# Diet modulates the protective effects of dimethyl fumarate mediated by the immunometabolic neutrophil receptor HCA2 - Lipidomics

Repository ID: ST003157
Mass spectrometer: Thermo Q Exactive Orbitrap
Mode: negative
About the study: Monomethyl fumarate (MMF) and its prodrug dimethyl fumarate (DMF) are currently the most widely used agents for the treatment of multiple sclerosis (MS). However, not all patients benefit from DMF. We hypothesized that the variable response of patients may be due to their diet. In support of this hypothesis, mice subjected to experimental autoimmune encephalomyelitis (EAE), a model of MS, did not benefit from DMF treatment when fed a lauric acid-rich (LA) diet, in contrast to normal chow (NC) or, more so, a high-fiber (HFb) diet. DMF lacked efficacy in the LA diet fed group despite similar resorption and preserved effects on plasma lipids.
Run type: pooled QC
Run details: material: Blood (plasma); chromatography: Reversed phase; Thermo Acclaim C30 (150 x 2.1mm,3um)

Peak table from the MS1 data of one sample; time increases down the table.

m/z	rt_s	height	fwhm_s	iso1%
393.1719	1248	3.9e4	82	-
378.1535	1251	1.4e5	65	38
339.2003	1251	1.1e5	305	23
565.1263	1251	1.0e5	81	-
930.8505	1251	1.0e5	16	58
519.1495	1251	3.8e4	84	-
980.8675	1254	1.7e5	14	68
537.9009	1254	1.2e5	19	-
701.1020	1254	8.4e4	93	24
524.8977	1254	7.2e4	83	-
769.0892	1254	7.1e4	19	-
442.8944	1254	5.6e4	83	-
658.8920	1254	4.3e4	16	-
904.8354	1254	4.2e4	14	-
970.8316	1254	4.2e4	19	58
522.9152	1254	3.6e4	67	-
570.8377	1254	3.3e4	19	-
527.8722	1254	3.2e4	19	-
306.9190	1254	2.8e4	83	-
526.8943	1254	2.8e4	19	-
622.8968	1254	2.7e4	19	-
578.8696	1257	3.0e5	19	9
860.8492	1257	2.9e5	16	17
646.8575	1257	2.7e5	16	10
806.8770	1257	2.4e5	16	18
714.8451	1257	2.3e5	16	-
782.8326	1257	1.9e5	16	18
874.8648	1257	1.8e5	14	15
956.8676	1257	1.5e5	19	61
850.8201	1257	1.3e5	16	-
592.8853	1257	1.1e5	19	11
796.8478	1257	1.0e5	16	-
728.8605	1257	9.9e4	16	-
698.8741	1257	8.2e4	16	-
864.8363	1257	8.1e4	16	-
986.7950	1257	7.8e4	14	-
716.8426	1257	7.7e4	16	-
752.9049	1257	7.7e4	16	-
837.0768	1257	7.3e4	16	26
741.8646	1257	7.2e4	16	52
766.8613	1257	7.2e4	16	22
820.8929	1257	6.6e4	14	-
888.8814	1257	6.3e4	16	-
636.8292	1257	6.1e4	16	-
809.8511	1257	6.0e4	14	39
905.0646	1257	5.1e4	16	-
704.8171	1257	5.1e4	16	-
834.8499	1257	5.0e4	14	-
772.8048	1257	4.7e4	16	-
700.9121	1257	4.6e4	16	-
852.8177	1257	4.5e4	11	-
739.8938	1257	4.5e4	16	-
568.8406	1257	4.4e4	19	-
768.9005	1257	4.4e4	16	-
946.8366	1257	4.4e4	16	-
1024.8549	1257	4.2e4	11	-
730.8585	1257	4.1e4	16	-
902.8378	1257	4.1e4	14	-
780.8771	1257	4.1e4	16	-
551.9171	1257	4.0e4	96	-
920.8055	1257	4.0e4	14	-
973.0519	1257	3.8e4	14	-
943.8554	1257	3.7e4	19	-
782.9141	1257	3.6e4	22	-
714.9280	1257	3.5e4	14	-
663.8485	1257	3.4e4	16	-
706.8140	1257	3.3e4	16	-
891.8562	1257	3.2e4	16	-
500.8530	1257	2.9e4	83	-
638.8265	1257	2.9e4	80	-
850.9032	1257	2.9e4	8	-
988.7917	1257	2.9e4	16	-
492.9160	1257	2.8e4	16	-
798.8470	1257	2.8e4	16	-
690.8840	1257	2.8e4	22	-
774.8020	1257	2.8e4	16	-
494.9112	1257	2.7e4	47	-
560.9035	1257	2.7e4	19	-
621.6201	1259	4.6e4	75	48
1041.0386	1259	2.8e4	19	-
944.8646	1262	3.8e4	19	-
1191.9239	1270	3.1e4	19	60
1418.1029	1270	2.7e4	14	82
1123.9368	1273	1.3e5	22	68
932.8662	1273	9.5e4	14	70
527.4470	1273	8.4e4	17	-
958.8816	1273	7.6e4	17	63
635.6357	1276	3.6e4	55	53
1097.9204	1276	3.4e4	22	69
649.6512	1278	5.8e4	33	47
297.1530	1278	3.9e4	167	17
663.6671	1278	3.7e4	57	54
946.8817	1278	3.1e4	13	69
691.6981	1278	3.0e4	62	55
325.1847	1281	1.9e5	364	23
311.1690	1281	1.2e5	235	20
1053.8863	1281	4.8e4	16	-
724.8738	1284	3.7e5	11	12
534.9262	1284	3.0e5	11	10
670.9020	1284	2.8e5	11	-
